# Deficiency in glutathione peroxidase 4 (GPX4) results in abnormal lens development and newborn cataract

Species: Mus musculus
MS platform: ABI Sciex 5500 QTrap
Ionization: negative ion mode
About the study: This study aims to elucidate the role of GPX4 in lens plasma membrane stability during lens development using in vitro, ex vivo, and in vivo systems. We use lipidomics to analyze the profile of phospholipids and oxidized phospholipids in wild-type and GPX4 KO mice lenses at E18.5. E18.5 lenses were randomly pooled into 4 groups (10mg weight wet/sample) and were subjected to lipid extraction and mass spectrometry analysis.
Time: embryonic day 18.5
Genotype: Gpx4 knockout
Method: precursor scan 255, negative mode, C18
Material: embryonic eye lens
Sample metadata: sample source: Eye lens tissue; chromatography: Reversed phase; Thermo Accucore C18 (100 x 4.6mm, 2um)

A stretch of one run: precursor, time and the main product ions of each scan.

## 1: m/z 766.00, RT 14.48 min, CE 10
TOP (over 50%)	303.17; 466.27; 665.94

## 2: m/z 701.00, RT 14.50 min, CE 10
TOP (over 50%)	496.95; 516.93; 700.90
HIGH (15 to 50%)	281.27; 416.95; 436.19; 456.95; 476.93; 536.92; 600.93; 620.90; 640.89; 660.88; 680.93

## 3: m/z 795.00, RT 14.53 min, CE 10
TOP (over 50%)	507.04; 570.96; 654.86; 774.92; 794.88
HIGH (15 to 50%)	304.98; 378.97; 530.94; 568.91; 588.92; 590.94; 674.86; 694.84; 754.88

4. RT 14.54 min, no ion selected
TOP (over 50%)	778.83; 805.71
HIGH (15 to 50%)	718.85; 746.14; 791.01
MID (4 to 15%)	323.64; 339.03; 359.11; 700.84; 730.81; 764.16; 832.97
LOW (up to 4%)	452.42; 705.17

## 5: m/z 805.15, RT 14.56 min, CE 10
TOP (over 50%)	745.41
HIGH (15 to 50%)	255.20; 256.32; 281.25; 480.21; 481.21; 506.21; 507.25; 570.90
MID (4 to 15%)	255.57; 282.30; 310.35; 744.45; 804.96

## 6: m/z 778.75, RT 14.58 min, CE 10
TOP (over 50%)	255.21; 718.42
HIGH (15 to 50%)	480.25
MID (4 to 15%)	227.25; 331.24; 718.75
LOW (up to 4%)	256.20; 333.33; 398.88; 411.75; 462.19; 498.87; 514.89; 778.86

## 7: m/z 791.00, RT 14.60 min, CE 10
TOP (over 50%)	403.23; 492.24; 730.39
HIGH (15 to 50%)	255.30; 493.27; 610.90; 731.41
MID (4 to 15%)	328.97; 398.96; 404.31; 446.92; 453.96; 526.97; 790.85

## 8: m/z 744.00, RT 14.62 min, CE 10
TOP (over 50%)	281.20
HIGH (15 to 50%)	255.22; 283.19; 439.98; 479.24; 623.86; 724.03; 743.87
MID (4 to 15%)	378.09; 430.03; 450.89; 480.24; 598.10; 704.05

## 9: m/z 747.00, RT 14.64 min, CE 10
TOP (over 50%)	255.21; 746.92
HIGH (15 to 50%)	354.93; 389.01; 422.89; 512.85; 542.96; 558.90; 566.96; 580.90; 606.97; 681.05; 686.81; 687.43

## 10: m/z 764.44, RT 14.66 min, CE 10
TOP (over 50%)	466.24; 704.42
HIGH (15 to 50%)	255.22; 377.16; 448.20
MID (4 to 15%)	494.29; 496.96; 563.58
LOW (up to 4%)	255.48; 492.10; 510.87; 560.92; 764.31; 764.60

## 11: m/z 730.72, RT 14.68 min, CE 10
TOP (over 50%)	255.24; 492.26
HIGH (15 to 50%)	390.96; 403.23; 434.90; 466.32; 469.05; 474.24; 548.95; 650.92; 710.91; 730.37; 730.52; 730.98

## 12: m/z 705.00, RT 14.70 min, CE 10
TOP (over 50%)	704.91
HIGH (15 to 50%)	324.26; 412.90; 461.00; 499.02; 500.86; 511.18; 540.92; 584.90; 585.22; 624.89; 644.88; 664.94; 684.86

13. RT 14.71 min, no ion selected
TOP (over 50%)	778.85; 806.14
HIGH (15 to 50%)	718.86; 746.05; 790.88
MID (4 to 15%)	359.08; 703.42; 731.08; 764.84
LOW (up to 4%)	473.69; 796.05; 833.18

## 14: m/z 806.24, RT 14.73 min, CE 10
TOP (over 50%)	255.23; 746.41
HIGH (15 to 50%)	283.29; 508.24
MID (4 to 15%)	281.22; 419.10; 480.17
LOW (up to 4%)	255.59; 256.21; 490.24; 506.24; 645.94

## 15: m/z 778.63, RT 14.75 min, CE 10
TOP (over 50%)	255.24; 480.21; 718.39
MID (4 to 15%)	255.58; 331.27; 508.15; 598.90
LOW (up to 4%)	462.19; 534.92

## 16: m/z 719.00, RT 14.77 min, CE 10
TOP (over 50%)	494.92; 718.88
HIGH (15 to 50%)	303.08; 329.12; 396.94; 454.94; 475.01; 554.94; 555.90; 574.90; 638.94; 658.97; 678.85; 698.89

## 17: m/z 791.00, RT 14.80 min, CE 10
TOP (over 50%)	492.28; 730.47
HIGH (15 to 50%)	255.25; 403.24; 474.24; 493.28; 731.43
MID (4 to 15%)	347.01; 373.36; 404.27; 420.95; 466.33; 475.31; 790.85

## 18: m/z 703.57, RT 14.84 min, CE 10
TOP (over 50%)	255.26; 623.83; 643.92
HIGH (15 to 50%)	663.86

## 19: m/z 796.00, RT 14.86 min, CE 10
TOP (over 50%)	795.91
HIGH (15 to 50%)	305.24; 333.29; 504.00; 551.94; 589.96; 667.95; 671.86; 675.91; 695.96; 735.93; 746.39; 755.92; 775.98

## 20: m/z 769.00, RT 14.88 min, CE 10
TOP (over 50%)	543.00; 688.90; 708.94; 728.86; 748.94; 768.92
HIGH (15 to 50%)	450.96; 458.92; 506.91; 544.97; 562.85; 604.92; 624.95; 668.95

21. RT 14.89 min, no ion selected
TOP (over 50%)	778.91; 806.08
HIGH (15 to 50%)	718.62; 730.81; 745.81; 791.05
MID (4 to 15%)	338.14; 359.00; 455.47; 701.58; 764.53; 771.42; 833.00
LOW (up to 4%)	446.89

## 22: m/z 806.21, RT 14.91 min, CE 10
TOP (over 50%)	746.43
HIGH (15 to 50%)	255.21; 508.24
MID (4 to 15%)	255.71; 283.24; 462.27; 480.44; 490.21
LOW (up to 4%)	256.30; 462.10; 509.00; 639.95

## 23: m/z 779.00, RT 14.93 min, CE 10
TOP (over 50%)	255.23; 719.46
HIGH (15 to 50%)	256.21; 478.05; 480.20; 481.25; 718.40; 758.80; 778.90
MID (4 to 15%)	323.00; 494.87; 514.85; 533.01; 573.01

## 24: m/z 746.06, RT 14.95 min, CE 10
TOP (over 50%)	255.24; 283.30
HIGH (15 to 50%)	281.20; 376.00; 428.99; 436.06; 508.27; 581.95; 599.98; 685.88; 705.86; 725.96; 745.90
MID (4 to 15%)	422.02

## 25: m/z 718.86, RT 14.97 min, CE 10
TOP (over 50%)	255.24; 718.88
HIGH (15 to 50%)	514.89; 536.94; 598.96; 638.89; 658.96; 678.91
MID (4 to 15%)	428.99; 454.91; 470.90; 480.19; 493.01; 698.81

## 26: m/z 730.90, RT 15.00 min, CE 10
TOP (over 50%)	255.22; 492.26; 730.92
HIGH (15 to 50%)	322.98; 464.99; 474.32; 506.96; 526.92; 546.89; 630.96; 650.88; 670.92; 690.89; 710.95

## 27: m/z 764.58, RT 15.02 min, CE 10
TOP (over 50%)	466.28; 704.42
HIGH (15 to 50%)	255.21; 377.23; 448.23
MID (4 to 15%)	494.28; 500.90; 526.84; 534.97; 540.90; 546.99; 558.94; 705.05; 724.94

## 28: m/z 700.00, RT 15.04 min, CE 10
TOP (over 50%)	281.24; 436.19; 699.89
HIGH (15 to 50%)	536.01; 619.97; 659.95; 679.98; 700.36
MID (4 to 15%)	279.23; 365.02; 366.08; 462.21; 524.99; 639.93

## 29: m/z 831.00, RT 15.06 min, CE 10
TOP (over 50%)	770.46; 771.47
HIGH (15 to 50%)	281.24; 506.28
MID (4 to 15%)	307.23; 309.29; 431.05; 504.98; 644.95; 690.84; 710.89; 769.45; 790.95; 830.81

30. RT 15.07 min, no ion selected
TOP (over 50%)	778.88; 806.05
HIGH (15 to 50%)	718.83; 746.53; 791.14
MID (4 to 15%)	703.67; 730.98; 765.35; 833.15
LOW (up to 4%)	399.40; 771.22; 824.50
